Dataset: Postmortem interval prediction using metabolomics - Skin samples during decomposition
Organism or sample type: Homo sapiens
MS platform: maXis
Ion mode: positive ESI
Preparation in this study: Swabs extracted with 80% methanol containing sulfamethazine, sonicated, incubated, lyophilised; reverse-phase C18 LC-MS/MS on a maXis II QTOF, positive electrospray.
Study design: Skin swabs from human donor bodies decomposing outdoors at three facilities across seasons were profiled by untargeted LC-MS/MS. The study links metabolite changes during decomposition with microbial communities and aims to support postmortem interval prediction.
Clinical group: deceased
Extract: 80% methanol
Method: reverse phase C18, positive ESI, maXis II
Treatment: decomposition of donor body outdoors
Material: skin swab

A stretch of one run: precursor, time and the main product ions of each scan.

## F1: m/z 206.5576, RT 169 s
86.089	275
105.033	545
107.048	302
147.071	76
149.092	999
155.199	281
188.145	103
197.020	308

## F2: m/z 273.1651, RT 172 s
105.021	60
125.066	43
142.995	84
151.041	154
154.102	71
161.098	66
175.107	57
187.070	67
211.081	76
212.964	83
217.947	73
219.114	50
227.062	48
229.045	56
235.132	62
237.129	39
237.146	57
238.146	73
256.122	118
271.098	42
271.159	27
271.201	39
273.164	999

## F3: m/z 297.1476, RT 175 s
85.029	270
89.062	999
109.047	262
111.048	233
133.074	233
133.084	319
134.087	266
159.028	262
159.086	246
173.154	307
192.090	258
193.162	242
199.074	541
211.068	323
224.027	303
225.100	258
226.098	254
232.128	233
236.092	258
237.091	471
239.234	246
267.053	332
279.103	385
279.134	528
279.162	315
279.198	397
280.143	233
281.182	258

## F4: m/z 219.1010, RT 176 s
105.033	362
106.036	362
108.083	494
147.060	626
157.067	714
173.121	593
174.056	571
175.076	747
178.980	593
183.096	999
185.055	439
189.087	989
200.964	648
201.096	999
201.153	604
215.026	615

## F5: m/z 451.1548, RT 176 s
137.033	39
183.094	45
185.112	39
185.140	32
194.088	36
219.091	30
225.061	45
226.086	34
227.088	32
231.074	33
232.146	29
233.071	49
234.082	42
253.082	42
261.100	31
267.154	143
289.133	39
291.116	72
291.144	39
297.123	30
302.004	28
319.088	39
338.219	37
419.123	38
422.107	29
431.066	32
433.192	28
451.152	999

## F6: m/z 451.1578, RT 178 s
151.033	100
153.056	128
167.070	197
169.053	123
169.121	102
183.085	125
185.109	108
189.064	161
235.033	128
239.049	128
241.109	102
251.127	133
267.159	559
268.167	120
269.071	123
289.142	125
291.165	102
292.087	128
307.006	177
308.157	138
313.063	138
313.091	341
318.307	108
319.103	264
337.188	100
360.047	151
409.224	133
451.152	999

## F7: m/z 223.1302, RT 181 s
105.035	109
109.063	45
137.097	116
155.105	101
163.084	64
163.109	57
166.085	76
207.094	59
223.128	999

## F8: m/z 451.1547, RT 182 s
163.074	103
169.087	52
175.112	65
183.060	51
185.083	83
189.113	53
192.068	58
206.057	45
233.086	48
238.114	51
239.084	63
250.105	78
251.078	54
281.160	79
287.089	50
291.122	50
304.076	93
305.081	50
307.086	62
319.030	57
335.147	46
375.199	65
393.221	54
407.187	58
411.073	52
426.137	74
449.195	48
451.158	999

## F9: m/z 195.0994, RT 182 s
177.092	309
195.096	999

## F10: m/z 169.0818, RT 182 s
99.035	93
106.031	203
109.033	131
111.048	107
123.120	58
124.004	96
125.066	175
169.081	999

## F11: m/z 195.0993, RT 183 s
79.051	114
97.991	74
101.065	130
105.030	127
105.070	91
168.095	94
195.096	999

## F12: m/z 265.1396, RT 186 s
109.065	29
111.067	28
131.054	20
135.079	22
135.118	37
163.105	27
165.093	23
173.057	43
173.977	26
174.057	29
179.136	24
189.121	20
190.067	21
191.044	25
197.117	22
205.088	113
209.116	133
217.037	33
225.142	23
231.214	22
235.088	26
245.086	22
245.144	35
247.101	23
249.116	42
249.146	81
263.123	36
265.139	999

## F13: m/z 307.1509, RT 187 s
90.977	21
135.087	15
149.058	23
151.070	22
152.116	17
153.032	25
159.064	30
160.979	16
168.012	17
175.138	21
178.095	29
179.074	16
194.133	19
203.186	21
222.107	28
261.093	24
263.050	25
263.077	23
263.176	19
271.197	22
286.100	22
289.036	26
289.142	49
291.167	18
291.206	22
305.133	69
305.229	19
307.149	999

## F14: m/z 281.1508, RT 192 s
105.034	329
107.049	417
114.034	367
115.053	316
128.128	506
133.050	480
134.059	361
148.071	361
169.100	386
179.110	329
179.148	291
187.071	272
187.116	999
193.151	405
217.218	392
223.115	398
235.092	323
245.158	278
245.190	386
247.209	335
255.029	380
259.090	417
263.092	297
264.247	304
265.185	449
265.245	633
279.128	550
279.239	373

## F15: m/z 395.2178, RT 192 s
89.061	999
93.073	255
127.075	246
133.046	251
133.078	255
139.075	224
185.114	475
193.046	238
193.144	246
209.109	273
233.076	332
234.092	206
235.059	215
237.117	305
261.118	215
263.115	238
265.169	260
267.156	229
277.168	260
283.180	452
306.150	220
349.170	273
371.135	269
377.167	323
379.225	359
391.983	251
393.103	596
393.186	448

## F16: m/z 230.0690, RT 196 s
105.034	999
106.012	46
106.036	260
137.010	46
145.019	46
146.012	43
149.060	129
150.066	280
160.949	65
160.994	297
161.997	57
162.962	53
163.030	76
178.966	62
178.996	203
180.010	43
196.982	65
197.010	186
198.015	57
207.040	76
207.060	122
212.066	89
212.097	335
213.099	112
215.024	630
216.031	51
225.061	85
230.068	553

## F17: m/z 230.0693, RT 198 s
95.076	166
105.004	98
105.035	999
106.040	71
111.104	122
121.107	125
149.026	193
149.056	453
150.063	313
160.955	166
160.987	127
163.000	105
163.022	118
164.004	122
165.094	98
178.997	409
181.007	147
181.048	98
197.016	899
202.011	95
207.028	108
212.091	135
212.821	91
213.091	145
214.990	108
215.024	948
216.030	169
225.061	436

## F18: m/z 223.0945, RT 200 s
101.059	448
105.008	269
105.035	999
143.104	275
145.071	423
160.127	365
163.114	256
165.090	365
175.059	327
177.033	237
177.135	423
183.102	224
191.033	263
192.968	237
195.002	179
195.131	410
205.137	442
207.090	320

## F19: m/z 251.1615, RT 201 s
97.075	76
105.035	13
117.067	58
131.093	44
135.080	54
136.074	26
139.037	64
187.145	25
200.994	37
211.095	48
215.151	65
233.147	26
233.177	50
235.154	27
245.113	37
247.097	36
248.091	52
251.163	999

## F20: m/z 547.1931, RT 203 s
233.076	155
234.079	25
335.180	33
336.187	22
337.104	999
337.206	15
338.106	187
339.112	30

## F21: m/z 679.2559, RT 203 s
81.032	21
105.068	46
106.074	22
125.045	19
157.088	23
175.120	26
187.153	21
237.177	21
267.157	25
326.828	20
335.180	54
337.005	23
337.103	442
337.200	23
338.039	27
338.088	59
338.111	67
349.144	23
351.178	54
363.132	33
365.135	999
366.138	218
367.141	50
367.171	28
367.205	33
469.144	26
535.290	20
574.671	20

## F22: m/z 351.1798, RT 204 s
93.074	58
145.022	45
191.057	49
197.132	43
213.128	43
235.095	636
236.092	85
247.084	37
251.135	39
255.184	45
263.078	41
268.999	41
277.063	59
277.101	55
281.157	41
285.065	56
293.131	236
294.145	96
305.068	50
307.130	108
333.207	60
334.202	56
349.087	43
349.110	53
349.156	60
349.180	88
349.198	94
351.175	999

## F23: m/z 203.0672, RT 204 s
85.062	214
98.974	103
105.036	149
144.136	203
155.020	111
157.120	193
176.987	203
178.999	260
180.952	103
181.040	175
203.065	999

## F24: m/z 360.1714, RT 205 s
93.031	92
105.035	137
105.066	90
110.103	78
120.046	79
127.052	114
140.077	77
162.925	71
163.074	999
164.078	203
165.082	71
179.042	85
189.118	75
199.096	97
207.069	73
209.083	83
214.140	75
219.106	74
233.079	74
263.162	81
277.088	79
282.101	92
307.052	77
309.189	85
325.158	94
325.208	113
330.175	75
339.222	93

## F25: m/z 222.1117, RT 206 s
96.082	719
117.069	653
149.128	666
163.096	573
176.097	746
189.166	493
191.044	333
205.045	999
215.098	693

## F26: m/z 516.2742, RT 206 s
95.086	43
118.983	34
119.089	46
133.084	44
135.115	102
151.144	34
175.147	128
187.059	43
191.140	71
193.153	138
194.157	51
209.087	50
211.073	35
211.100	44
211.135	210
211.166	999
212.171	177
233.078	83
243.115	33
277.099	58
280.151	36
289.104	32
305.130	74
307.101	35
307.153	38
337.094	37
385.034	32
516.272	115

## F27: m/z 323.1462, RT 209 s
95.045	124
110.096	101
137.063	88
142.097	151
147.080	92
161.093	120
179.065	101
181.054	222
181.073	73
195.169	76
208.061	162
213.067	105
215.022	86
219.142	92
249.023	101
251.080	97
261.187	115
281.142	101
283.109	99
283.232	80
283.266	92
289.178	84
294.156	94
304.151	94
305.140	90
307.194	187
321.131	164
323.150	999

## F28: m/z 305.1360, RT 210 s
105.036	151
114.927	145
136.073	90
159.105	95
160.957	93
181.087	120
183.102	130
188.154	116
189.089	122
201.120	103
203.112	99
204.014	139
204.036	78
227.121	99
231.069	101
233.075	88
234.100	156
243.093	67
245.070	76
250.071	105
250.180	103
258.065	120
265.107	99
286.178	97
286.308	156
289.146	109
303.116	124
305.136	999

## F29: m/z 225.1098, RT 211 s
99.042	280
105.029	309
109.061	246
119.083	203
127.071	299
127.120	241
133.106	179
149.047	304
149.121	280
171.117	193
189.074	492
191.138	338
197.112	574
204.118	328
207.096	270
207.111	232
207.141	261
209.126	232
209.150	999

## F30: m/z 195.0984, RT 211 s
87.886	374
98.950	102
119.033	138
135.108	65
159.087	280
179.115	149
195.102	999

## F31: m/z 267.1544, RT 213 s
125.061	55
125.096	66
169.059	79
170.058	123
171.118	52
183.105	71
185.111	62
189.120	45
207.074	86
209.113	86
223.130	65
225.060	90
231.136	49
234.121	49
237.093	52
247.091	73
247.241	51
249.142	103
251.155	53
251.182	87
265.146	73
267.158	999

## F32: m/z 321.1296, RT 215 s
96.125	25
123.031	14
137.089	23
143.071	30
145.063	38
151.072	28
163.116	36
165.053	26
166.078	24
175.073	43
189.114	25
195.102	35
201.101	27
211.064	36
215.023	23
219.115	43
221.089	14
227.009	25
247.083	44
253.109	47
256.139	51
263.164	7
286.187	26
302.216	7
303.222	34
306.045	27
319.198	12
321.131	999

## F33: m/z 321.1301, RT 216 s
123.037	970
133.004	709
145.081	753
183.103	565
205.053	666
205.979	652
207.054	724
210.109	579
221.078	579
235.096	695
239.145	579
247.144	492
249.114	695
255.213	709
259.101	897
261.147	985
268.071	782
274.128	550
277.071	681
287.171	927
302.118	449
304.127	521
307.123	652
319.118	724
319.155	550
319.188	999
319.221	623

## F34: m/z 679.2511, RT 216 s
107.049	21
109.066	14
121.070	21
149.037	19
155.077	13
163.117	14
167.086	19
215.109	18
217.122	23
313.154	21
317.118	17
335.144	17
335.183	26
337.031	31
337.105	630
338.101	78
339.122	15
351.217	16
363.139	15
363.182	22
365.020	13
365.133	999
365.192	19
366.139	236
367.147	39
367.207	29
617.273	16
633.226	16

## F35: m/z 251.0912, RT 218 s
106.049	57
107.052	251
108.048	184
109.050	174
134.069	94
143.088	141
145.054	121
161.056	90
165.053	131
174.109	151
189.158	127
192.950	184
207.132	158
208.027	131
217.082	194
217.839	188
218.971	121
229.049	117
231.047	181
233.145	114
237.036	188
238.842	37
249.084	178
249.110	184
249.136	315
251.092	999

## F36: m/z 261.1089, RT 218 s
105.013	599
123.116	999
183.094	769
183.112	599
233.111	969
237.056	769
245.127	953
245.153	661

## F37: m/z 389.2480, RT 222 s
105.034	27
131.050	34
131.086	31
179.070	35
181.092	32
191.020	40
194.098	30
202.053	30
227.109	30
235.117	29
247.061	28
248.105	29
274.068	29
276.081	36
283.092	30
305.079	55
319.076	32
321.056	31
337.101	29
351.126	66
352.105	43
352.134	41
357.140	29
369.132	76
370.114	29
387.143	56
387.238	31
389.248	999

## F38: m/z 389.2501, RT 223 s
104.071	52
109.059	50
109.101	54
139.111	66
173.096	57
207.090	57
217.081	225
220.102	58
233.058	48
235.105	49
252.090	53
277.075	51
281.114	85
292.075	54
337.114	108
339.111	73
351.116	66
357.120	52
359.147	75
369.125	160
369.156	59
372.144	52
373.173	52
373.209	51
376.142	55
387.225	52
387.246	66
389.250	999

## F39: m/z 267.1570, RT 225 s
105.038	609
123.109	574
155.018	402
165.125	574
165.142	529
175.115	494
177.079	482
182.103	379
183.100	264
191.175	999
205.093	620
207.143	597
212.983	609
213.162	368
231.200	218
233.140	482
235.176	287
249.140	597
249.186	505
250.161	459
251.147	218
265.137	632

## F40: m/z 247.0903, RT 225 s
107.084	110
124.084	91
171.075	102
189.057	105
202.097	71
217.098	112
219.148	54
222.106	79
229.096	84
229.115	91
229.144	71
247.094	999

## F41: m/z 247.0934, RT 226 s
124.087	215
124.140	28
125.090	56
163.998	107
183.178	107
207.110	153
211.115	166
213.257	31
217.012	112
229.158	69
231.078	148
242.052	87
247.095	999

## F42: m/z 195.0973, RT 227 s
135.038	808
150.053	808
150.093	643
167.067	794
190.994	999
191.057	794

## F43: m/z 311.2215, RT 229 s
99.044	184
101.053	148
105.028	145
105.069	154
123.076	154
127.114	243
136.983	167
141.094	170
155.106	360
165.130	212
169.123	254
170.105	145
175.136	154
195.090	148
207.112	232
207.139	156
209.154	240
211.166	432
212.103	223
215.015	142
245.095	232
253.140	151
258.158	193
293.206	999
294.212	198
295.194	173
309.110	254
309.171	260

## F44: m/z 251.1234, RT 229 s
97.070	168
111.048	141
111.078	95
159.063	53
165.155	67
212.066	122
233.023	90
235.141	74
251.122	999

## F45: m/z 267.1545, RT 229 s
99.040	150
117.096	64
123.045	136
123.068	64
133.029	85
141.053	77
175.085	77
181.126	99
207.148	58
209.104	72
231.053	60
231.112	55
235.020	91
243.048	53
249.107	41
249.148	130
249.176	80
251.168	142
253.113	78
258.841	23
265.255	133
265.315	44
267.156	999

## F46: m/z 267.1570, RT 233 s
101.058	50
109.104	76
131.084	87
137.141	73
139.080	55
151.146	77
158.914	66
159.119	30
167.075	70
173.133	43
178.958	50
197.120	52
203.141	19
215.090	82
233.149	56
246.270	51
249.126	46
249.152	31
250.186	35
251.195	58
263.081	26
265.116	18
267.155	999

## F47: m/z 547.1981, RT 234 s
91.056	18
125.043	16
133.973	24
140.049	21
185.082	12
191.099	13
200.854	13
233.077	209
234.079	37
249.137	13
251.152	12
319.150	15
328.345	13
334.182	13
335.182	33
337.018	28
337.106	999
338.040	20
338.065	19
338.109	188
339.126	14
339.226	17
342.263	12
345.175	12
351.722	14
365.152	12
527.212	12
544.227	15

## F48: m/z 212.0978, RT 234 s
99.028	30
99.046	97
105.035	402
106.029	71
113.104	59
125.095	63
125.978	42
133.099	40
135.120	49
141.094	51
142.097	22
149.023	53
149.061	999
150.060	210
175.109	51
175.148	50
176.153	110
183.139	37
189.988	22
193.127	100
193.156	64
194.143	41

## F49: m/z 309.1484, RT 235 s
97.040	74
101.057	54
137.051	63
161.062	78
162.069	132
163.056	97
171.059	76
171.085	113
172.087	55
176.081	83
178.073	77
183.084	79
223.138	82
233.159	69
235.080	255
247.058	59
249.071	56
253.083	125
254.145	74
255.093	132
267.101	147
277.126	105
291.134	78
293.107	55
307.107	67
307.157	73
307.191	124
309.152	999

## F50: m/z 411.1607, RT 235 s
111.083	70
123.044	60
132.091	68
133.069	77
149.103	62
180.026	60
180.108	77
201.135	80
231.077	61
231.102	65
233.082	83
251.158	136
255.143	76
291.101	84
291.127	110
307.114	79
331.209	60
341.215	76
351.146	292
375.254	76
377.203	103
391.253	79
393.215	114
395.211	102
409.184	150
409.223	126
409.257	212
411.162	999

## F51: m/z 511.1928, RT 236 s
85.026	43
95.084	35
123.084	35
160.119	36
171.085	53
185.037	36
189.033	36
207.137	36
234.090	42
234.985	43
244.069	34
247.174	36
251.102	39
261.105	58
270.131	54
273.109	35
275.096	43
334.088	35
337.099	43
351.223	36
386.208	40
477.265	36
493.272	51
494.340	36
508.304	43
509.267	91
509.311	52
511.195	999
